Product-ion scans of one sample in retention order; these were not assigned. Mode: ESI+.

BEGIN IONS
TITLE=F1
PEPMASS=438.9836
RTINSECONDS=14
80.948 140
96.922 47
138.908 37
140.903 28
162.048 50
196.865 62
204.981 24
207.012 29
222.886 76
222.910 31
254.825 26
256.821 119
260.823 42
261.011 30
280.964 25
310.044 26
381.021 213
396.998 56
402.914 25
403.008 999
404.005 120
421.021 33
END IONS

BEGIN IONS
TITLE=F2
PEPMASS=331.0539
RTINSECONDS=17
163.051 25
190.040 22
195.019 21
207.041 30
212.978 22
213.084 23
225.057 89
241.058 20
243.069 65
245.043 21
251.037 22
252.044 32
261.081 25
269.047 38
270.147 24
287.049 133
288.062 22
288.126 21
305.062 91
306.063 27
328.078 21
331.053 999
END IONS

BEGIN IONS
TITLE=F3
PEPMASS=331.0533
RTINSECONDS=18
113.982 33
125.107 30
139.017 49
141.034 26
150.933 27
181.065 51
195.046 25
196.054 32
199.075 59
209.016 25
217.082 26
225.049 33
243.065 212
247.060 25
261.079 78
269.043 28
269.093 25
287.056 101
295.021 29
305.067 104
310.074 29
331.054 999
END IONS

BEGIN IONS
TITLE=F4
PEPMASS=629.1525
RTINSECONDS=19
315.082 104
337.063 999
338.066 133
629.153 126
END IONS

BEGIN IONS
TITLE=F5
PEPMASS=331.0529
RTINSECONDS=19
128.005 32
153.033 18
171.994 27
176.023 19
182.000 19
199.072 19
217.085 18
225.054 139
229.044 22
231.064 23
232.032 21
233.086 29
243.065 70
249.082 19
261.080 31
269.008 23
269.041 59
287.051 67
300.681 27
305.068 88
307.066 20
331.055 999
END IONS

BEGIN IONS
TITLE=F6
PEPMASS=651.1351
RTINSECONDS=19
269.049 48
301.039 29
315.080 999
316.085 106
317.088 26
337.064 25
354.042 21
359.044 696
360.046 94
361.056 22
649.104 42
651.132 283
END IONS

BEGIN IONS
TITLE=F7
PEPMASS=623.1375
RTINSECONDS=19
225.047 21
287.056 90
305.069 42
315.080 71
331.050 999
332.053 153
333.053 53
337.065 29
349.053 110
393.969 26
413.973 26
475.992 36
477.991 88
540.006 97
558.022 51
623.133 251
END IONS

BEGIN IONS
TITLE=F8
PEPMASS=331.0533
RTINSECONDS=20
109.992 34
126.020 25
155.048 34
169.066 30
181.064 38
199.076 40
207.054 23
213.058 22
229.060 33
237.108 22
243.062 85
254.713 30
261.073 77
269.051 49
273.142 23
279.085 23
287.058 50
288.058 51
305.028 28
305.066 133
314.029 24
331.053 999
END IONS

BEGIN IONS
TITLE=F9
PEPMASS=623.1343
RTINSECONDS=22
207.045 47
227.928 58
267.941 47
287.058 159
291.941 53
309.949 66
311.952 66
331.049 999
331.954 110
332.051 199
333.052 49
349.055 284
349.961 52
353.957 55
393.973 126
413.978 85
455.997 71
477.990 185
540.003 404
558.008 117
623.136 500
END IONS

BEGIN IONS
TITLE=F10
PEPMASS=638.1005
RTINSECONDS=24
132.067 159
160.063 100
213.057 79
293.048 87
293.099 999
294.104 100
315.081 312
317.111 85
331.034 64
337.059 136
339.033 56
347.027 118
359.049 105
375.009 51
378.937 69
458.959 74
462.148 61
470.112 90
519.142 54
522.107 79
539.905 97
600.042 69
END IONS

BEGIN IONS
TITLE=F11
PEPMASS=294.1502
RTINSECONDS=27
88.040 21
114.056 28
132.066 364
133.068 24
160.061 999
161.063 58
162.067 21
247.092 55
276.141 45
END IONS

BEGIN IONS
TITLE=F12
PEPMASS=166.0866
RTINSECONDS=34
109.030 79
120.082 999
121.064 56
131.046 66
166.089 510
END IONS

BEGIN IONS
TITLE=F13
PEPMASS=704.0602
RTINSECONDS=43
188.069 62
302.988 77
312.801 106
337.069 121
430.013 59
472.754 92
543.972 77
581.990 59
602.041 50
607.976 112
614.618 77
640.828 89
643.949 148
644.010 999
645.015 257
656.830 95
END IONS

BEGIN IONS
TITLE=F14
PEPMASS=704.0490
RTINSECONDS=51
215.101 77
480.717 56
520.703 43
538.015 50
580.303 59
586.753 63
600.742 106
600.994 85
602.952 74
614.799 74
630.882 72
644.015 999
645.003 243
684.913 52
END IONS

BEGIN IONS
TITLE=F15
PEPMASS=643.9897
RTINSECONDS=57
113.021 999
426.799 522
438.932 567
446.841 500
494.841 431
516.781 567
518.910 409
526.800 500
527.719 522
537.586 522
552.809 477
572.868 409
599.893 477
642.365 363
END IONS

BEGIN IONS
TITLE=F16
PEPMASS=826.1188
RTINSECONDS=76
146.057 75
188.073 64
189.074 120
203.048 120
205.095 245
272.149 97
410.999 59
413.978 68
540.004 75
564.841 127
578.052 57
581.045 78
622.025 999
623.014 82
643.824 71
644.008 54
697.001 61
723.024 90
727.261 75
736.740 57
740.276 71
753.135 75
END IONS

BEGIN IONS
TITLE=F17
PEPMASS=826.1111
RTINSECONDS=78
144.080 57
186.960 64
205.098 305
207.097 46
221.036 60
375.954 55
415.982 48
416.917 60
477.985 42
598.996 30
602.022 50
621.924 35
622.027 999
623.034 158
624.041 64
644.007 195
659.743 55
663.844 76
679.961 41
691.826 34
757.063 50
766.742 67
END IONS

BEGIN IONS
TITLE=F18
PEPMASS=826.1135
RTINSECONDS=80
188.075 160
189.072 86
205.067 89
205.098 693
206.103 53
312.007 75
373.965 49
458.987 66
493.927 58
520.895 44
529.916 44
622.028 999
622.501 62
623.030 204
627.025 55
644.008 93
672.927 53
686.889 44
694.940 75
720.283 93
725.979 58
746.930 55
END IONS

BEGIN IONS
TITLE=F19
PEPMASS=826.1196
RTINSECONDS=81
118.063 39
159.090 35
188.069 135
189.064 49
205.097 110
207.103 41
208.097 32
269.066 29
291.947 34
360.034 30
379.023 41
478.006 46
621.955 28
622.035 999
622.969 50
623.032 279
632.133 30
644.019 49
670.878 32
675.795 38
738.666 33
746.798 39
END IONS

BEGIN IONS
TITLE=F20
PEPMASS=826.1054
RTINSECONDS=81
188.069 160
189.069 31
205.098 363
206.107 53
233.844 44
249.063 98
291.940 42
308.935 49
340.996 37
391.978 53
471.038 38
568.171 37
622.036 999
622.984 67
623.037 113
624.029 52
632.886 38
644.008 76
684.970 33
725.807 33
727.147 48
746.903 52
END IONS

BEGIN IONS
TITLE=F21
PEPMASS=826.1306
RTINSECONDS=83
130.065 55
146.065 46
188.072 275
189.070 59
203.009 63
205.098 191
208.063 80
248.921 101
249.059 120
290.001 59
469.116 55
475.991 52
540.006 55
622.029 999
622.208 67
622.968 63
623.049 88
624.060 82
644.068 52
744.933 80
758.706 67
759.059 52
END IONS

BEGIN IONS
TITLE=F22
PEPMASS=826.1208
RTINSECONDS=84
188.074 44
205.097 221
206.100 38
309.934 33
430.010 47
475.984 47
486.115 30
537.992 46
540.019 32
597.953 57
620.926 27
621.974 87
622.031 999
623.039 128
644.020 55
667.955 43
715.975 63
728.095 74
744.315 41
768.990 38
817.426 46
END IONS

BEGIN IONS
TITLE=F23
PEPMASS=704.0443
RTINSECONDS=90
362.892 78
474.959 42
507.877 32
518.805 46
535.047 56
542.951 102
571.056 48
621.827 60
622.888 46
644.013 999
645.030 129
662.123 32
685.964 42
END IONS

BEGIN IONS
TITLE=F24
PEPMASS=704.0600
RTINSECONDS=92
82.945 142
83.021 65
124.039 40
135.003 40
496.951 53
501.703 101
542.741 46
568.758 32
576.961 51
580.902 59
581.793 53
600.800 32
602.774 72
606.894 49
610.946 47
643.765 42
643.873 76
644.009 999
644.175 34
645.014 239
646.024 66
674.251 49
END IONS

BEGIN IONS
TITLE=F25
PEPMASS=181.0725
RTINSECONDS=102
124.051 410
141.954 81
142.059 44
145.962 74
159.971 175
181.074 999
END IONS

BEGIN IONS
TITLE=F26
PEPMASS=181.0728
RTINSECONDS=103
90.948 65
97.970 51
124.051 102
139.965 129
159.954 64
170.987 53
177.982 33
181.073 999
END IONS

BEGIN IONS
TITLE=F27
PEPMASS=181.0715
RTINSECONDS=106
94.988 113
97.966 92
124.050 321
130.972 97
141.961 151
159.973 100
170.220 76
181.074 999
END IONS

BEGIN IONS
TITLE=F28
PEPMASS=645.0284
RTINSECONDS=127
177.101 595
189.044 856
334.868 571
338.852 761
372.902 595
412.775 595
427.130 500
495.909 999
503.975 738
508.776 595
532.039 547
567.951 619
633.002 761
634.814 500
643.318 785
643.454 380
END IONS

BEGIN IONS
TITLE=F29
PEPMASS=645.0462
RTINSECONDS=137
316.908 999
426.971 625
464.087 874
487.059 645
502.804 437
544.970 458
560.777 625
567.940 395
615.118 395
643.477 354
END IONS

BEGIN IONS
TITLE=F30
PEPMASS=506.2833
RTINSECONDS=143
142.977 106
147.077 106
159.088 165
174.065 133
175.072 112
176.122 112
199.086 130
288.220 171
336.191 103
380.256 106
410.263 148
449.272 136
459.249 130
479.273 121
482.264 121
487.320 118
488.327 106
490.293 100
491.269 180
501.521 145
501.768 148
506.281 999
END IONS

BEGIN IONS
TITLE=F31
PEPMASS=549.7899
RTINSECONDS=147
83.063 66
110.072 147
111.074 59
130.065 85
138.066 59
159.091 68
160.091 57
171.072 68
176.119 88
195.089 70
232.868 74
342.241 63
359.265 65
457.023 66
464.557 72
489.002 70
489.092 59
497.272 66
502.999 76
516.662 66
540.785 98
549.788 999
END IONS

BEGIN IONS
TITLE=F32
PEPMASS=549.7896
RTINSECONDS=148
110.073 93
136.049 76
195.972 87
207.953 79
232.982 93
235.169 113
249.137 79
271.033 90
278.140 107
296.144 79
308.094 84
316.127 73
321.671 104
324.145 172
404.156 79
452.003 73
452.211 73
454.929 115
455.983 90
522.211 124
537.302 104
549.784 999
END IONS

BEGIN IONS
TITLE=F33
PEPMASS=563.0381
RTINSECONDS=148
161.019 76
288.907 101
290.953 118
293.015 999
294.017 550
295.000 70
295.114 73
312.021 70
314.996 196
339.074 87
352.933 70
368.900 56
386.978 65
413.907 90
444.845 73
462.973 76
499.938 118
526.008 84
537.118 56
556.951 76
560.797 95
561.019 84
END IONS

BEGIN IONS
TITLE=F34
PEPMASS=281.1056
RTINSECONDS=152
77.041 86
111.017 105
176.023 93
178.038 131
180.021 491
181.022 115
222.034 999
223.036 124
223.974 115
224.030 80
228.087 115
256.943 64
265.981 220
266.065 67
266.124 54
281.108 954
END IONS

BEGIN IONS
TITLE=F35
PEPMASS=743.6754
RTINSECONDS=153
157.099 126
231.110 133
240.135 196
248.099 136
277.160 136
332.953 129
337.149 166
351.754 120
354.185 159
455.070 136
479.170 123
479.198 136
504.771 149
506.275 153
643.990 129
658.951 166
679.938 123
680.348 229
680.859 196
700.018 163
737.653 123
743.673 999
END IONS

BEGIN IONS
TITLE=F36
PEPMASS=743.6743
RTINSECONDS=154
169.058 85
206.084 53
240.142 87
260.077 57
337.157 117
344.181 80
497.210 73
499.212 75
504.780 70
578.308 73
594.227 60
654.633 52
680.354 56
680.874 120
685.337 52
686.342 66
718.518 79
721.292 52
723.089 74
737.659 79
738.340 87
743.677 999
END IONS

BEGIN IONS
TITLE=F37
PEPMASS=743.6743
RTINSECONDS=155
240.132 199
241.138 183
244.086 169
259.094 146
268.132 183
335.671 136
337.152 239
497.191 176
512.861 163
518.039 149
578.812 173
583.294 166
613.302 143
644.017 206
654.300 146
680.356 202
680.860 634
681.366 173
736.360 149
737.682 312
738.021 279
743.675 999
END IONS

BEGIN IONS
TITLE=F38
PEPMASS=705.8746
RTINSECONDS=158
169.145 91
173.114 72
197.129 67
251.135 79
365.909 74
442.113 86
450.964 79
456.253 156
479.212 65
483.258 70
488.773 84
534.182 70
561.521 74
567.995 82
586.944 82
600.915 74
623.778 67
626.911 79
644.015 999
645.013 307
661.028 79
703.676 96
END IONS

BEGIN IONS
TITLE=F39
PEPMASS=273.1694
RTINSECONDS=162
99.079 97
190.116 91
232.081 48
239.091 109
273.168 999
END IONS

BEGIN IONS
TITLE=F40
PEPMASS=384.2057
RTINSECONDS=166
161.994 113
207.108 75
268.917 64
300.872 69
313.201 75
341.348 61
345.973 64
368.134 58
384.202 999
END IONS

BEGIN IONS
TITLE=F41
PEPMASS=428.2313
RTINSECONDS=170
89.063 131
122.028 101
134.067 134
140.075 82
142.942 116
144.075 116
177.113 116
187.113 98
205.009 110
210.116 140
232.139 70
253.114 89
293.006 101
298.025 119
334.719 67
359.909 82
377.107 107
387.997 76
394.204 122
398.135 86
417.231 110
428.226 999
END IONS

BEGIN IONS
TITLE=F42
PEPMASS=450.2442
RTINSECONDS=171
144.074 125
166.101 99
203.079 90
211.125 66
232.133 97
257.047 64
275.093 90
276.149 139
277.152 68
289.148 85
289.841 71
333.157 78
334.992 66
369.176 73
374.027 87
395.725 73
402.816 64
404.984 68
417.735 87
431.188 68
436.238 106
450.245 999
END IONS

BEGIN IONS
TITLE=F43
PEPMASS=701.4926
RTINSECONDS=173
82.944 59
132.986 59
193.020 62
254.143 62
332.890 121
406.829 104
414.964 62
466.191 87
486.985 94
497.082 57
525.142 62
536.841 59
546.834 64
571.865 69
580.127 102
587.362 74
619.098 64
639.095 69
644.011 880
645.024 84
656.863 67
701.492 999
END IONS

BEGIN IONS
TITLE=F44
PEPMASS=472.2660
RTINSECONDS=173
133.094 603
175.096 999
182.967 517
213.990 620
284.179 740
299.093 551
299.126 276
341.970 465
350.915 551
368.901 706
375.206 586
375.978 293
410.069 413
426.965 413
432.996 396
437.234 362
469.249 637
470.218 362
END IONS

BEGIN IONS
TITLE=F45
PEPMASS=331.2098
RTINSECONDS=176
123.046 189
130.887 95
169.099 100
174.091 77
207.056 148
210.085 112
221.133 68
232.121 71
240.101 83
245.145 74
253.193 86
273.162 92
329.149 53
329.171 59
331.209 999
END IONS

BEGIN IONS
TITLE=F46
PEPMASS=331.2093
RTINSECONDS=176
145.063 29
169.014 27
177.089 30
198.073 37
211.148 35
216.072 40
216.894 26
240.968 42
241.103 41
255.116 29
262.001 32
265.085 55
269.189 29
272.973 49
284.120 31
288.948 26
291.029 28
292.948 25
301.119 105
303.087 26
311.250 46
331.210 999
END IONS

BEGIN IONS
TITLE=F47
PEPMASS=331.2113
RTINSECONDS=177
128.113 77
143.091 64
171.952 48
188.072 40
211.042 77
212.904 64
226.072 114
237.102 89
241.101 123
255.101 48
269.116 64
283.093 60
283.126 40
284.116 46
290.204 48
301.121 58
302.109 64
313.124 48
320.903 67
329.120 62
329.154 58
331.209 999
END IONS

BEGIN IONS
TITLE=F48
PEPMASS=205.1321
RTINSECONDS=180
177.125 25
178.119 232
178.221 18
195.967 33
196.136 33
205.133 999
END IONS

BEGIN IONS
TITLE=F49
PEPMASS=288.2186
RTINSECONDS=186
82.944 44
85.030 593
86.029 79
119.001 64
171.012 53
173.005 70
181.015 37
187.154 77
199.054 57
223.118 70
225.080 72
239.129 77
241.019 64
243.973 79
248.954 66
263.115 66
265.087 46
275.298 75
281.069 72
288.222 999
END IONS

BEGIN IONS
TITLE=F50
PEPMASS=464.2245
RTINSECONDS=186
154.932 146
188.078 166
203.069 140
204.062 177
219.066 166
238.114 296
254.198 166
271.107 166
274.129 166
286.137 354
288.163 999
289.135 135
289.164 140
297.121 577
298.123 140
304.946 177
337.257 140
346.188 166
384.463 218
411.238 140
419.184 172
436.839 172
END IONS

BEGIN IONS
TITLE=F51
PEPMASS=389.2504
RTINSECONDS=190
273.732 96
280.071 37
305.061 100
311.121 102
319.089 70
321.120 48
321.989 91
329.053 56
352.208 56
387.009 37
387.236 61
389.253 999
END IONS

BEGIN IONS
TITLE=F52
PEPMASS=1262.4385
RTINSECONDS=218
138.057 207
212.099 218
416.220 262
657.239 218
1101.291 221
1160.393 248
1231.226 207
1237.329 188
1240.486 205
1242.267 191
1247.390 191
1255.326 259
1258.455 197
1259.198 521
1259.354 500
1259.488 999
1259.643 423
1259.718 197
1259.917 336
1260.062 186
1260.345 270
1262.436 213
END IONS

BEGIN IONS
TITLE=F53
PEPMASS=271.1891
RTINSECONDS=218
126.128 55
195.149 47
211.002 47
253.189 113
255.159 43
258.980 50
271.190 999
END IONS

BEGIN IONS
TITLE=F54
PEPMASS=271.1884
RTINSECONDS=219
119.957 55
135.010 55
136.047 92
171.078 81
187.989 85
201.056 547
202.062 74
240.234 52
253.179 68
255.152 50
256.264 55
271.188 999
END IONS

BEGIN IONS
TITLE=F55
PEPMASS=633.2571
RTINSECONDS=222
131.114 52
178.965 59
179.115 52
205.107 79
220.962 64
225.102 100
299.135 303
300.138 137
302.114 56
306.866 56
307.137 67
327.095 54
416.222 70
427.146 111
429.163 75
430.174 146
459.265 54
481.205 54
513.108 62
515.221 60
566.309 54
633.253 999
END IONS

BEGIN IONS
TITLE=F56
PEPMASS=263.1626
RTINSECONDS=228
262.131 70
262.232 36
263.079 47
263.163 999
END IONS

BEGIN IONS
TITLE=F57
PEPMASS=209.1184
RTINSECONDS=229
97.990 96
139.040 260
149.061 76
154.055 114
158.996 53
168.952 76
191.101 64
209.121 999
END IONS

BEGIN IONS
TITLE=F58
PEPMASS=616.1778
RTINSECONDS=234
116.078 76
227.930 69
240.123 67
267.942 69
286.136 74
290.005 69
299.142 78
329.142 69
331.963 78
335.214 137
404.883 74
473.868 85
475.094 80
478.996 72
487.798 78
517.247 97
555.054 69
557.161 173
558.169 126
578.958 67
614.195 82
616.176 999
END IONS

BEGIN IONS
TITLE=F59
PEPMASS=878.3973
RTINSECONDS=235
308.127 999
309.129 195
326.137 149
327.140 47
593.262 236
594.266 79
595.270 31
END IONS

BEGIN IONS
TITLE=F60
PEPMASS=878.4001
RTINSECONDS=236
308.126 999
309.130 155
310.136 35
326.135 122
593.261 173
594.267 79
825.696 23
END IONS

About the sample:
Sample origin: Homo sapiens
Instrument: maXis
Study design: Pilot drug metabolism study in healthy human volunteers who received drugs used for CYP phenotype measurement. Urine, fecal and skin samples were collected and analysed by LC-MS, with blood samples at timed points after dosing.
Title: DrugMetabolism
